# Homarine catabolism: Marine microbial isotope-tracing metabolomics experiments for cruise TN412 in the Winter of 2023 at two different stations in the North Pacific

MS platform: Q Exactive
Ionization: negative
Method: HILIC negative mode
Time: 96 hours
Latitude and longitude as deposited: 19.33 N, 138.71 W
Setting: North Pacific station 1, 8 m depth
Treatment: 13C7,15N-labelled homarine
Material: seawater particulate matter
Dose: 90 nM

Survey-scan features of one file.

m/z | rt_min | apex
61.027 | 9.44 | 7.4e4
267.963 | 9.46 | 7.1e4
118.910 | 9.46 | 6.9e4
120.908 | 9.46 | 5.5e4
169.849 | 9.46 | 4.8e4
286.732 | 9.50 | 6.7e4
303.682 | 9.50 | 4.9e4
356.876 | 9.52 | 1.1e5
61.017 | 9.53 | 1.9e5
290.007 | 9.55 | 2.1e5
212.132 | 9.55 | 5.2e4
208.110 | 9.56 | 5.5e4
61.998 | 9.58 | 1.3e5
263.924 | 9.60 | 2.3e5
267.920 | 9.61 | 2.4e5
392.820 | 9.61 | 6.8e4
123.984 | 9.61 | 5.0e4
179.867 | 9.63 | 1.6e5
121.029 | 9.63 | 1.2e5
373.773 | 9.64 | 1.1e5
175.871 | 9.66 | 1.4e5
276.821 | 9.67 | 1.1e5
183.997 | 9.67 | 6.7e4
226.907 | 9.67 | 6.6e4
61.027 | 9.69 | 1.2e5
141.001 | 9.69 | 1.1e5
176.849 | 9.69 | 5.9e4
280.715 | 9.69 | 5.8e4
214.081 | 9.70 | 1.8e5
80.930 | 9.72 | 9.2e4
78.931 | 9.72 | 8.0e4
203.903 | 9.72 | 6.0e4
61.036 | 9.73 | 1.3e5
63.999 | 9.73 | 1.1e5
61.037 | 9.73 | 7.6e4
375.771 | 9.73 | 7.6e4
393.913 | 9.73 | 7.2e4
91.021 | 9.75 | 2.4e5
181.842 | 9.75 | 1.5e5
371.775 | 9.75 | 1.1e5
274.823 | 9.75 | 1.0e5
376.867 | 9.75 | 9.3e4
332.860 | 9.75 | 8.0e4
207.899 | 9.75 | 7.7e4
167.851 | 9.75 | 5.2e4
212.132 | 9.75 | 5.0e4
179.844 | 9.77 | 1.2e5
78.905 | 9.77 | 8.6e4
80.902 | 9.77 | 7.8e4
98.024 | 9.77 | 6.8e4
123.984 | 9.77 | 4.1e4
292.005 | 9.78 | 2.0e5
264.737 | 9.78 | 1.1e5
84.008 | 9.78 | 9.6e4
392.820 | 9.78 | 9.2e4
296.689 | 9.78 | 8.7e4
278.716 | 9.78 | 6.2e4
205.901 | 9.80 | 1.3e5
216.898 | 9.80 | 1.3e5
298.687 | 9.80 | 9.1e4
374.869 | 9.80 | 8.0e4
137.940 | 9.80 | 5.5e4
212.018 | 9.80 | 5.1e4
220.894 | 9.81 | 1.3e5
286.732 | 9.81 | 1.0e5
143.920 | 9.83 | 5.1e4
61.017 | 9.84 | 1.5e5
61.017 | 9.84 | 1.2e5
284.733 | 9.84 | 7.9e4
198.799 | 9.86 | 4.4e4
356.876 | 9.88 | 1.6e5
256.237 | 9.88 | 6.0e4
391.916 | 9.88 | 5.1e4
284.268 | 9.88 | 4.8e4
339.905 | 9.88 | 3.9e4
358.874 | 9.89 | 1.5e5
114.935 | 9.89 | 4.0e4
94.992 | 9.91 | 4.9e4
282.736 | 9.91 | 4.7e4
162.901 | 9.92 | 3.9e4
222.818 | 9.92 | 3.7e4
120.908 | 9.94 | 7.3e4
283.638 | 9.94 | 4.8e4
61.036 | 9.95 | 7.5e4
118.910 | 9.95 | 7.0e4
157.012 | 9.95 | 4.1e4
267.963 | 9.97 | 8.6e4
165.894 | 9.98 | 8.9e4
330.862 | 9.98 | 4.3e4
61.003 | 10.00 | 1.0e5
149.045 | 10.00 | 4.3e4
255.882 | 10.00 | 3.0e4
222.915 | 10.01 | 3.3e4
337.907 | 10.03 | 8.3e4
163.896 | 10.03 | 8.3e4
166.957 | 10.03 | 3.1e4
164.899 | 10.05 | 5.0e4
171.139 | 10.05 | 4.6e4
115.003 | 10.05 | 3.2e4
123.985 | 10.05 | 2.9e4
206.047 | 10.06 | 6.9e4
269.961 | 10.06 | 5.3e4
250.037 | 10.06 | 3.3e4
188.939 | 10.08 | 5.4e4
61.004 | 10.08 | 5.0e4
332.860 | 10.08 | 4.6e4
172.957 | 10.09 | 1.8e5
162.960 | 10.09 | 8.3e4
154.947 | 10.09 | 7.0e4
80.011 | 10.09 | 4.2e4
189.077 | 10.09 | 2.9e4
171.066 | 10.11 | 8.2e4
122.967 | 10.11 | 7.6e4
107.049 | 10.11 | 4.7e4
61.027 | 10.12 | 6.2e4
146.024 | 10.12 | 4.4e4
116.928 | 10.14 | 2.4e5
253.094 | 10.14 | 1.1e5
333.020 | 10.14 | 4.7e4
65.013 | 10.14 | 4.4e4
127.076 | 10.14 | 4.2e4
335.018 | 10.14 | 4.2e4
235.122 | 10.14 | 4.1e4
272.019 | 10.14 | 4.1e4
79.956 | 10.14 | 4.0e4
123.939 | 10.14 | 2.1e4
96.984 | 10.15 | 2.7e4
156.943 | 10.17 | 5.3e4
71.013 | 10.17 | 5.2e4
151.039 | 10.17 | 5.2e4
137.940 | 10.17 | 4.6e4
117.928 | 10.17 | 4.4e4
284.268 | 10.17 | 4.1e4
180.066 | 10.19 | 4.0e4
61.017 | 10.20 | 9.1e4
214.080 | 10.22 | 1.3e5
224.013 | 10.22 | 6.7e4
61.027 | 10.22 | 6.1e4
123.901 | 10.22 | 3.9e4
346.872 | 10.22 | 3.4e4
103.998 | 10.23 | 9.9e4
65.013 | 10.25 | 2.0e5
92.024 | 10.25 | 1.9e5
74.961 | 10.25 | 7.0e4
95.024 | 10.25 | 6.3e4
194.906 | 10.25 | 5.0e4
132.056 | 10.26 | 2.2e5
179.035 | 10.26 | 4.5e4
283.630 | 10.28 | 3.5e4
165.040 | 10.29 | 3.1e4
215.069 | 10.29 | 2.1e4
161.045 | 10.31 | 5.2e4
218.896 | 10.31 | 3.8e4
135.970 | 10.31 | 3.4e4
284.268 | 10.31 | 3.2e4
135.044 | 10.31 | 2.4e4
215.033 | 10.32 | 5.5e4
187.097 | 10.34 | 1.1e5
326.007 | 10.34 | 7.3e4
165.019 | 10.34 | 6.2e4
328.169 | 10.34 | 6.1e4
174.946 | 10.34 | 4.7e4
140.071 | 10.34 | 4.0e4
214.081 | 10.35 | 1.1e5
156.005 | 10.35 | 7.4e4
242.104 | 10.35 | 6.1e4
150.055 | 10.35 | 5.7e4
324.009 | 10.35 | 5.2e4
137.891 | 10.35 | 5.1e4
147.029 | 10.35 | 3.5e4
134.071 | 10.35 | 2.3e4
88.987 | 10.37 | 1.6e5
156.997 | 10.37 | 8.5e4
306.013 | 10.37 | 5.7e4
134.864 | 10.37 | 5.5e4
212.960 | 10.37 | 3.9e4
128.900 | 10.37 | 3.5e4
268.977 | 10.37 | 3.4e4
136.862 | 10.37 | 3.0e4
210.842 | 10.37 | 2.9e4
91.029 | 10.38 | 2.5e5
120.056 | 10.38 | 1.8e5
121.051 | 10.38 | 1.3e5
130.040 | 10.38 | 1.3e5
148.051 | 10.38 | 1.2e5
118.040 | 10.38 | 1.1e5
133.051 | 10.38 | 9.1e4
175.062 | 10.38 | 7.4e4
122.035 | 10.38 | 6.5e4
189.077 | 10.38 | 5.3e4
172.948 | 10.38 | 4.9e4
114.895 | 10.38 | 4.8e4
137.035 | 10.38 | 3.7e4
140.872 | 10.40 | 1.2e5
130.956 | 10.40 | 5.8e4
209.934 | 10.40 | 5.6e4
123.055 | 10.40 | 5.3e4
86.024 | 10.40 | 4.6e4
293.176 | 10.40 | 4.3e4
212.877 | 10.40 | 2.8e4
229.072 | 10.40 | 2.7e4
210.932 | 10.42 | 1.8e5
135.894 | 10.42 | 1.3e5
312.909 | 10.42 | 8.3e4
150.886 | 10.42 | 6.9e4
132.029 | 10.42 | 4.9e4
223.029 | 10.42 | 4.3e4
132.066 | 10.42 | 3.7e4
330.920 | 10.43 | 1.5e5
170.996 | 10.43 | 9.0e4
119.946 | 10.43 | 7.1e4
258.921 | 10.43 | 6.3e4
116.892 | 10.43 | 5.1e4
232.924 | 10.43 | 5.1e4
157.908 | 10.43 | 4.5e4
197.808 | 10.43 | 4.3e4
268.801 | 10.43 | 4.1e4
61.004 | 10.43 | 3.5e4
205.075 | 10.43 | 3.4e4
288.909 | 10.43 | 3.2e4
238.128 | 10.43 | 2.7e4
166.088 | 10.45 | 4.9e4
216.099 | 10.45 | 3.5e4
175.072 | 10.45 | 3.1e4
99.019 | 10.45 | 2.5e4
128.034 | 10.45 | 2.4e4
248.054 | 10.46 | 2.3e5
196.065 | 10.46 | 1.6e5
152.883 | 10.46 | 1.0e5
161.077 | 10.46 | 1.0e5
154.994 | 10.46 | 9.3e4
132.899 | 10.46 | 6.2e4
188.093 | 10.46 | 5.7e4
329.923 | 10.46 | 4.5e4
159.077 | 10.46 | 2.9e4
169.098 | 10.48 | 1.5e5
406.903 | 10.48 | 1.4e5
132.886 | 10.48 | 8.2e4
286.912 | 10.48 | 7.0e4
130.995 | 10.48 | 7.0e4
155.910 | 10.48 | 5.4e4
162.074 | 10.48 | 5.4e4
164.839 | 10.48 | 4.4e4
166.094 | 10.48 | 4.2e4
128.998 | 10.49 | 1.0e5
167.091 | 10.49 | 9.6e4
304.016 | 10.49 | 7.8e4
117.091 | 10.49 | 5.0e4
225.026 | 10.49 | 3.9e4
162.842 | 10.49 | 3.8e4
314.906 | 10.49 | 3.6e4
107.049 | 10.49 | 3.5e4
160.842 | 10.49 | 3.0e4
78.958 | 10.49 | 2.3e4
96.921 | 10.51 | 2.0e5
61.002 | 10.51 | 1.3e5
346.891 | 10.51 | 1.1e5
108.901 | 10.51 | 5.4e4
332.917 | 10.51 | 4.5e4
275.078 | 10.51 | 4.3e4
204.825 | 10.51 | 2.8e4
311.913 | 10.51 | 2.2e4
144.869 | 10.52 | 2.3e5
128.891 | 10.52 | 1.5e5
143.045 | 10.52 | 9.6e4
148.863 | 10.52 | 9.6e4
95.975 | 10.52 | 9.2e4
131.036 | 10.52 | 8.7e4
61.017 | 10.52 | 7.2e4
61.027 | 10.52 | 5.9e4
165.091 | 10.52 | 3.5e4
119.024 | 10.52 | 3.3e4
138.032 | 10.52 | 3.2e4
130.040 | 10.54 | 8.7e4
157.051 | 10.54 | 6.8e4
90.009 | 10.54 | 5.2e4
96.959 | 10.54 | 5.2e4
348.889 | 10.54 | 4.9e4
247.061 | 10.54 | 4.5e4
110.898 | 10.54 | 4.3e4
173.083 | 10.54 | 3.6e4
177.078 | 10.54 | 3.2e4
116.024 | 10.54 | 2.8e4
226.904 | 10.54 | 2.5e4
145.051 | 10.55 | 1.5e5
92.024 | 10.55 | 1.4e5
81.045 | 10.55 | 9.9e4
159.067 | 10.55 | 7.3e4
127.050 | 10.55 | 7.3e4
122.035 | 10.55 | 7.1e4
186.078 | 10.55 | 6.8e4
147.067 | 10.55 | 6.5e4
107.024 | 10.55 | 5.4e4
149.045 | 10.55 | 5.0e4
108.019 | 10.55 | 4.8e4
162.067 | 10.55 | 4.1e4
179.035 | 10.55 | 3.8e4
146.072 | 10.55 | 3.7e4
121.040 | 10.55 | 3.0e4
111.019 | 10.57 | 3.0e4
95.975 | 10.58 | 8.9e4
283.630 | 10.58 | 2.7e4
157.036 | 10.58 | 2.7e4
198.078 | 10.58 | 2.5e4
212.133 | 10.58 | 2.3e4
146.866 | 10.60 | 2.4e5
155.011 | 10.60 | 1.4e5
105.018 | 10.60 | 2.5e4
93.008 | 10.61 | 5.1e4
124.051 | 10.61 | 4.3e4
144.056 | 10.61 | 4.2e4
61.005 | 10.61 | 3.3e4
123.019 | 10.61 | 2.0e4
146.024 | 10.63 | 2.7e4
115.003 | 10.63 | 2.1e4
214.081 | 10.65 | 9.4e4
228.070 | 10.65 | 3.4e4
270.112 | 10.65 | 3.0e4
284.268 | 10.65 | 2.5e4
114.935 | 10.66 | 2.4e4
135.970 | 10.66 | 1.7e4
61.027 | 10.68 | 3.5e4
100.003 | 10.68 | 2.2e4
347.891 | 10.68 | 2.1e4
198.954 | 10.69 | 3.3e4
195.810 | 10.69 | 2.7e4
155.910 | 10.69 | 2.1e4
187.061 | 10.72 | 3.5e4
283.630 | 10.72 | 2.0e4
96.008 | 10.72 | 1.7e4
108.936 | 10.76 | 1.9e4
162.842 | 10.76 | 1.9e4
377.086 | 10.77 | 1.8e4
289.070 | 10.80 | 1.9e5
253.093 | 10.82 | 2.6e4
291.067 | 10.83 | 6.6e4
164.038 | 10.83 | 3.2e4
140.001 | 10.83 | 1.4e4
107.035 | 10.85 | 1.3e5
132.056 | 10.85 | 1.2e5
130.040 | 10.85 | 8.9e4
133.051 | 10.85 | 5.4e4
118.040 | 10.85 | 4.9e4
171.019 | 10.85 | 1.8e4
137.035 | 10.85 | 1.8e4
212.877 | 10.85 | 1.5e4
290.073 | 10.88 | 2.3e4
328.169 | 10.88 | 1.5e4
694.667 | 10.88 | 1.3e4
219.045 | 10.90 | 3.8e4
69.008 | 10.90 | 2.8e4
99.019 | 10.90 | 1.8e4
217.048 | 10.91 | 1.3e5
181.071 | 10.91 | 2.6e4
66.009 | 10.91 | 1.8e4
226.903 | 10.91 | 1.6e4
112.985 | 10.93 | 1.5e5
114.019 | 10.93 | 1.9e4
197.808 | 10.94 | 7.0e4
61.998 | 10.94 | 3.8e4
134.864 | 10.96 | 4.6e4
327.120 | 10.96 | 2.0e4
135.970 | 10.96 | 1.5e4
157.086 | 10.97 | 1.3e4
163.039 | 10.97 | 1.2e4
207.030 | 10.99 | 1.9e4
697.331 | 10.99 | 1.6e4
288.878 | 11.02 | 5.2e4
61.027 | 11.02 | 2.7e4
87.008 | 11.04 | 1.5e5
154.017 | 11.04 | 1.5e5
167.020 | 11.05 | 1.5e5
286.880 | 11.05 | 7.2e4
68.995 | 11.05 | 5.7e4
113.023 | 11.05 | 2.0e4
94.994 | 11.05 | 1.7e4
149.045 | 11.07 | 6.8e4
103.039 | 11.07 | 2.2e4
191.056 | 11.07 | 2.1e4
290.874 | 11.08 | 1.7e4
249.056 | 11.08 | 1.5e4
319.242 | 11.08 | 1.5e4
112.985 | 11.10 | 2.1e5
89.023 | 11.10 | 9.8e4
157.010 | 11.10 | 3.4e4
61.004 | 11.10 | 2.5e4
120.056 | 11.10 | 1.9e4
212.018 | 11.10 | 1.4e4
96.008 | 11.10 | 1.4e4
251.063 | 11.12 | 1.4e4
199.005 | 11.15 | 2.5e4
87.972 | 11.16 | 2.3e5
166.081 | 11.16 | 3.6e4
160.061 | 11.16 | 1.9e4
173.082 | 11.16 | 1.6e4
186.003 | 11.16 | 1.5e4
149.067 | 11.18 | 1.1e5
112.998 | 11.18 | 6.6e4
165.071 | 11.18 | 3.6e4
130.050 | 11.18 | 2.8e4
